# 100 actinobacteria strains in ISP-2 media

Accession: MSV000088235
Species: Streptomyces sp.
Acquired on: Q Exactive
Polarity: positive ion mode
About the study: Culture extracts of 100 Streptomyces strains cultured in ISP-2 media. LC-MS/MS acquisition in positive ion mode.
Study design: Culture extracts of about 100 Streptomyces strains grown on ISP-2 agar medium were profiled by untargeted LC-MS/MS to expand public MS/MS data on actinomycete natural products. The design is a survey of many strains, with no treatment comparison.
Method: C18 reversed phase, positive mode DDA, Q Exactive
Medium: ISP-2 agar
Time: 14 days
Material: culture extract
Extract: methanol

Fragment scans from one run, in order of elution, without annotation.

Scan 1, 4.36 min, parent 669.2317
118.032 39
130.050 46
136.043 50
156.048 10
172.060 42
184.042 17
202.053 34
229.064 9
243.079 2
247.074 17
261.090 5
265.085 8
271.074 17
289.085 77
290.088 5
307.095 100
308.099 5
317.138 9
345.133 30
346.136 3
363.143 8
480.168 4
546.179 4

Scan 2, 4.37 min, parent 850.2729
136.076 4
150.055 4
180.065 14
184.043 3
194.048 5
196.042 4
210.076 5
212.037 44
213.160 3
214.053 13
224.037 7
230.048 24
242.048 78
243.052 4
260.059 100
261.062 5
317.138 11
318.028 8
345.133 97
346.136 11
363.144 37
364.146 5
417.079 4
435.089 9
443.169 3
453.063 5
453.099 18
488.191 3
524.191 6
540.168 22
541.171 3
574.173 4
586.174 24
587.179 5
604.184 15
605.186 3

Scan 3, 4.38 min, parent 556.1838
114.055 11
118.032 4
148.043 2
160.060 4
176.037 15
194.048 7
229.122 2
271.133 3
281.117 3
289.143 5
299.128 8
317.138 38
318.142 4
327.122 3
345.133 100
346.136 13
363.144 23
364.147 3
420.147 4
492.168 2

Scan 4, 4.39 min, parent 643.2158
122.060 4
166.050 24
184.060 2
200.037 7
212.055 3
228.032 7
245.059 4
246.043 3
299.127 3
317.138 16
318.141 2
327.122 2
345.133 100
346.136 13
363.143 36
364.147 5
554.148 5
572.158 2
590.167 2

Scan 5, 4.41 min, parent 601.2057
122.027 18
158.027 6
160.043 3
176.038 3
186.022 5
204.032 35
220.064 3
222.043 68
223.047 3
238.074 2
289.143 3
299.128 5
317.138 25
318.142 4
327.122 2
345.133 100
346.136 14
363.144 31
364.147 5
420.147 13
421.150 2
438.158 4
449.126 9
466.153 6
502.153 4
520.163 3
548.158 10
549.162 2
566.169 6

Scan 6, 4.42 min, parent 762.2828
136.076 9
153.037 9
180.065 12
210.076 17
214.053 23
224.037 8
242.048 100
243.052 18
260.058 13
273.112 12
301.107 8
317.138 12
345.133 59
346.136 18
363.142 16
365.105 32
373.110 25
540.169 25
541.170 20
567.168 7
586.171 16
587.177 20
627.203 11
635.230 10
645.215 23
655.198 7
663.225 76
664.229 19
673.209 13
681.235 9
691.221 28
692.222 7
709.230 45
710.236 14
727.242 31
728.243 9

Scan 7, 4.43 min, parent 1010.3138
203.070 4
245.153 2
271.132 4
273.148 4
283.133 5
299.127 6
301.143 7
317.138 31
318.141 3
327.122 10
335.131 3
345.133 26
346.136 2
363.143 6
365.106 4
379.121 69
380.124 5
391.121 2
397.131 6
420.147 6
433.131 3
443.116 4
461.126 12
479.137 100
480.140 14
497.147 43
498.150 5
514.174 2

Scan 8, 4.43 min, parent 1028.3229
271.133 4
273.149 4
283.133 5
299.127 6
301.143 9
317.138 29
318.142 2
327.123 8
335.131 3
345.133 25
346.136 2
363.144 9
365.105 3
379.121 66
380.124 7
397.131 3
420.147 7
433.131 3
443.116 3
461.126 12
479.137 100
480.140 11
497.147 60
498.151 7
514.174 3

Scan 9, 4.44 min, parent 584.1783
118.032 3
122.027 8
142.050 11
158.027 4
176.037 3
186.022 5
188.055 2
204.032 25
222.043 20
222.079 2
253.122 2
257.117 3
271.133 3
275.127 2
281.117 3
289.143 6
299.128 9
317.138 37
318.141 4
327.123 4
345.133 100
346.136 13
363.144 23
364.147 3
420.147 7
449.126 7

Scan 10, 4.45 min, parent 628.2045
118.032 2
136.043 3
150.055 2
166.050 3
168.065 20
184.042 4
202.053 17
212.038 5
214.070 4
230.048 100
231.052 5
248.059 16
255.137 2
265.085 3
266.007 3
266.069 13
271.133 4
281.117 2
289.143 4
299.128 7
309.112 2
317.138 27
318.142 5
327.123 4
345.133 100
346.137 17
347.139 3
363.144 20
364.147 4
385.125 2

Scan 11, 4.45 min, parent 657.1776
118.032 2
122.027 3
132.011 40
136.043 15
146.027 3
215.048 3
231.026 7
249.036 10
277.031 35
295.042 100
296.045 6
299.128 2
317.138 10
345.133 25
346.136 3
363.144 6
480.169 5
639.167 5

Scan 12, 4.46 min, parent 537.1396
367.115 4
385.126 46
386.129 5
401.103 2
501.119 7
519.129 100
520.133 15
